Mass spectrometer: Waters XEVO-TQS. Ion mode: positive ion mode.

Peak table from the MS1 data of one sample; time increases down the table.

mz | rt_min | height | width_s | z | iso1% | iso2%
452.940 | 1.78 | 1.4e7 | 8 | - | - | -
452.876 | 1.78 | 1.3e7 | 8 | - | - | -
453.580 | 1.78 | 1.2e7 | 8 | - | - | -
452.812 | 1.78 | 1.2e7 | 8 | - | - | -
453.645 | 1.78 | 9.8e6 | 8 | - | - | -
110.627 | 1.78 | 4.7e6 | 22 | - | - | -
462.928 | 1.78 | 4.5e6 | 39 | - | - | -
142.903 | 1.78 | 3.6e6 | 12 | - | - | -
445.321 | 1.82 | 1.1e7 | 49 | - | - | -
445.385 | 1.82 | 8.2e6 | 47 | - | - | -
462.736 | 1.82 | 7.0e6 | 57 | - | - | -
444.937 | 1.82 | 6.8e6 | 61 | - | - | -
445.513 | 1.82 | 6.7e6 | 47 | - | - | -
445.577 | 1.82 | 5.5e6 | 43 | - | - | -
103.967 | 1.82 | 5.4e6 | 55 | - | - | -
239.149 | 1.82 | 3.7e6 | 27 | - | - | -
123.051 | 1.82 | 3.2e6 | 18 | - | - | -
461.968 | 1.85 | 1.5e7 | 53 | - | - | -
461.904 | 1.85 | 1.5e7 | 49 | - | - | -
401.464 | 1.85 | 8.1e6 | 24 | - | - | -
418.111 | 1.85 | 8.0e6 | 55 | - | - | -
357.157 | 1.85 | 7.2e6 | 61 | - | - | -
401.528 | 1.85 | 6.5e6 | 57 | - | - | -
417.790 | 1.85 | 6.5e6 | 59 | - | - | -
444.809 | 1.85 | 6.0e6 | 39 | - | - | -
418.623 | 1.85 | 4.8e6 | 31 | - | - | -
226.662 | 1.85 | 4.6e6 | 27 | - | - | -
129.903 | 1.89 | 9.0e6 | 20 | - | - | -
357.093 | 1.89 | 7.6e6 | 86 | - | - | -
129.647 | 1.89 | 7.2e6 | 29 | - | - | -
357.221 | 1.89 | 7.2e6 | 67 | - | - | -
130.479 | 1.89 | 7.0e6 | 10 | - | - | -
357.477 | 1.89 | 4.6e6 | 33 | - | - | -
463.248 | 1.89 | 4.5e6 | 31 | - | - | -
463.312 | 1.89 | 3.9e6 | 18 | - | - | -
181.838 | 1.89 | 3.5e6 | 8 | - | - | -
128.878 | 1.89 | 3.4e6 | 12 | - | - | -
137.972 | 1.89 | 3.4e6 | 8 | - | - | -
134.066 | 1.89 | 3.2e6 | 12 | - | - | -
117.992 | 1.89 | 3.1e6 | 20 | - | - | -
